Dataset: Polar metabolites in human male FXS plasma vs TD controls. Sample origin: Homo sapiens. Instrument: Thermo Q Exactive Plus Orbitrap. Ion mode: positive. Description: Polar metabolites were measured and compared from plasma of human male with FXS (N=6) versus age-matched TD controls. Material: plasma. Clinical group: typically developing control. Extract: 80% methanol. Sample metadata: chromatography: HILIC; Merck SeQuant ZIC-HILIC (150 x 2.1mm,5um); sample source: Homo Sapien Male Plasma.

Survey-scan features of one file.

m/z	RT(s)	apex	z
88.076	22	4.3e6	-
95.061	30	7.2e5	-
90.092	36	8.4e5	-
95.061	36	7.4e5	-
95.061	46	7.6e5	-
90.092	46	7.1e5	-
88.076	48	4.3e6	-
127.123	51	2.8e6	-
90.092	51	7.4e5	-
130.159	52	1.1e7	1
95.061	62	6.8e5	-
88.076	67	4.5e6	-
112.087	68	5.6e5	-
131.118	75	1.3e6	-
95.061	77	6.7e5	-
90.092	84	8.6e5	-
118.086	87	1.4e7	-
88.076	87	4.6e6	-
125.071	87	2.3e6	-
131.118	87	1.4e6	-
237.196	87	9.5e5	1
95.061	87	7.8e5	-
168.069	88	3.0e6	-
88.076	94	4.7e6	-
140.118	103	6.4e5	-
619.490	107	1.3e6	1
617.474	107	8.5e5	1
561.487	109	7.2e5	1
279.231	110	5.0e6	1
281.247	110	2.9e6	1
299.258	110	2.5e6	1
577.482	110	2.3e6	1
575.466	110	1.7e6	1
595.492	110	1.6e6	1
531.407	110	1.4e6	1
263.236	110	1.1e6	1
297.242	110	9.9e5	1
317.268	110	9.8e5	1
612.519	110	9.2e5	1
579.498	110	8.6e5	1
559.472	110	8.0e5	1
593.476	110	7.4e5	1
277.216	110	7.0e5	1
663.453	110	6.9e5	1
557.456	110	6.5e5	1
597.508	110	6.4e5	1
610.503	110	5.6e5	1
614.535	110	5.6e5	1
523.436	110	5.3e5	1
750.542	111	7.5e5	1
430.380	111	5.5e5	1
752.557	111	5.5e5	1
521.419	113	1.5e6	1
832.583	113	9.5e5	1
782.568	114	2.5e7	1
806.568	114	2.1e7	1
784.582	114	1.3e7	1
780.553	114	7.4e6	1
810.598	114	5.8e6	1
766.573	114	5.2e6	1
794.603	114	3.6e6	1
792.588	114	3.1e6	1
485.289	114	2.7e6	1
834.599	114	2.5e6	1
502.316	114	2.2e6	1
764.557	114	1.8e6	1
469.388	114	1.7e6	1
790.573	114	1.6e6	1
772.584	114	1.5e6	1
86.952	114	1.2e6	-
89.618	114	1.0e6	-
818.603	114	9.1e5	1
251.200	114	9.0e5	1
796.582	114	7.4e5	1
519.404	114	6.4e5	1
804.552	114	6.1e5	1
87.063	114	5.3e5	-
758.568	116	6.2e7	1
786.599	116	1.4e7	1
768.588	116	3.7e6	1
84.285	116	3.2e6	-
742.573	116	2.0e6	1
756.553	116	1.7e6	1
84.396	116	1.4e6	1
299.138	116	1.2e6	1
732.553	116	1.0e6	1
84.284	116	9.0e5	-
467.373	116	7.6e5	1
87.399	116	6.4e5	-
223.169	116	6.0e5	1
91.055	116	6.0e5	-
744.552	116	5.9e5	1
393.285	117	6.2e6	1
585.270	117	5.4e6	1
376.259	117	3.9e6	1
465.357	117	6.4e5	1
744.588	118	1.5e6	1
387.179	120	6.7e6	1
404.206	120	2.2e6	1
432.237	120	1.3e6	1
415.211	120	1.2e6	1
105.070	120	1.1e6	1
243.182	121	6.9e5	2
701.558	123	3.0e6	1
729.589	123	1.2e6	1
312.159	123	7.6e5	1
703.574	124	5.1e6	1
315.133	124	1.5e6	1
675.542	124	1.3e6	1
86.097	124	1.2e6	-
158.154	124	7.1e5	-
731.604	124	5.6e5	-
520.508	126	7.3e5	1
811.665	126	5.8e5	1
286.143	127	8.0e6	1
184.073	127	1.9e6	-
526.292	127	6.4e5	1
813.682	127	5.4e5	-
502.292	127	5.3e5	1
524.370	128	2.9e7	1
568.339	128	3.0e6	1
204.105	128	1.4e6	1
478.292	128	7.5e5	1
426.357	128	7.1e5	1
424.341	128	5.5e5	1
522.355	130	2.5e7	1
544.339	130	8.2e6	1
542.323	130	2.6e6	1
546.355	130	1.2e6	1
289.118	130	7.7e5	1
520.339	131	5.5e7	1
510.355	131	3.6e6	1
480.344	131	1.8e6	1
508.376	131	8.6e5	1
508.339	131	6.1e5	1
454.292	131	5.9e5	1
496.339	133	1.2e8	1
290.268	133	7.8e6	1
494.323	134	2.9e6	1
482.360	134	1.6e6	1
518.322	134	1.3e6	1
482.324	136	1.5e6	1
534.295	136	6.3e5	-
370.294	136	5.4e5	1
585.270	137	4.5e6	1
358.294	137	1.9e6	1
226.180	137	1.7e6	1
468.308	137	1.4e6	1
244.190	137	6.1e5	-
368.279	137	5.7e5	1
432.279	137	5.6e5	1
356.279	138	1.5e6	1
333.144	138	6.9e5	1
388.253	140	7.7e5	1
344.279	140	7.1e5	1
343.295	140	6.0e5	1
342.263	141	1.5e6	1
104.107	143	8.4e6	-
156.138	143	3.2e6	1
512.334	143	1.3e6	1
330.263	143	7.4e5	1
344.227	143	7.0e5	1
299.138	143	6.4e5	1
316.248	144	5.1e6	1
328.248	144	2.6e6	1
464.191	144	1.6e6	1
184.060	144	8.6e5	-
302.214	144	5.7e5	-
283.175	144	5.4e5	-
314.232	146	6.9e6	1
177.102	146	2.5e6	1
302.196	146	2.3e6	1
302.232	146	1.6e6	1
312.216	146	1.2e6	1
239.148	146	1.1e6	1
476.191	146	6.4e5	1
248.131	146	5.4e5	-
288.216	147	3.5e6	1
310.201	147	2.5e6	1
239.139	147	7.0e5	1
104.107	148	9.8e6	-
185.128	148	2.4e6	1
195.123	148	9.6e5	-
332.242	148	6.8e5	1
88.076	151	4.6e6	-
86.097	151	3.5e6	1
125.071	151	2.4e6	-
90.092	151	9.0e5	-
114.091	153	1.5e7	1
122.081	153	1.1e7	1
286.201	153	2.7e6	1
194.084	153	1.2e6	-
95.061	153	8.4e5	-
247.166	153	6.6e5	1
105.111	153	6.1e5	-
127.087	163	5.3e5	-
100.076	168	1.1e7	1
151.096	168	6.4e5	-
181.072	174	6.9e5	1
74.097	176	2.2e6	-
